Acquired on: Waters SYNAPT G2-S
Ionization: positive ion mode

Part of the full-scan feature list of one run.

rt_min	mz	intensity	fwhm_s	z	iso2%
4.51	159.030	9.3e2	13	-	-
4.51	137.132	8.3e2	28	-	-
4.51	317.136	8.2e2	73	-	-
4.51	187.075	7.2e2	33	-	-
4.51	213.127	6.7e2	28	-	-
4.51	159.081	6.5e2	32	-	-
4.57	175.112	2.1e3	17	-	-
4.57	137.060	1.9e3	25	-	-
4.57	157.102	1.2e3	20	-	-
4.57	233.153	1.2e3	33	-	-
4.65	354.228	3.5e3	25	-	-
4.65	227.127	3.2e3	21	-	-
4.65	285.185	1.9e3	13	-	-
4.65	181.072	5.9e2	80	-	-
4.65	261.129	3.6e2	40	-	-
4.65	135.044	2.4e2	25	-	-
4.71	167.086	2.3e3	25	-	-
4.71	147.081	2.1e3	15	-	-
4.71	165.071	1.5e3	15	-	-
4.71	117.935	1.0e3	182	-	-
4.71	207.138	9.3e2	37	-	-
4.71	232.997	7.9e2	37	-	-
4.71	469.170	6.7e2	48	-	-
4.71	131.951	5.0e2	141	-	-
4.79	122.027	1.5e3	12	-	-
4.79	407.167	1.2e3	15	-	-
4.79	181.933	4.9e2	98	-	-
4.85	356.243	1.6e3	16	-	-
4.85	479.118	1.1e3	15	-	-
4.85	191.940	7.2e2	113	-	-
4.85	110.009	4.0e2	81	-	-
4.90	307.116	2.3e3	20	-	-
4.90	411.200	7.6e2	33	-	-
4.90	120.082	4.8e2	56	-	-
4.98	223.169	3.2e3	25	-	-
4.98	281.173	2.7e3	13	-	-
4.98	371.203	8.9e2	36	-	-
4.98	144.993	8.5e2	161	-	-
4.98	389.123	7.7e2	28	-	-
4.98	205.158	7.3e2	28	-	-
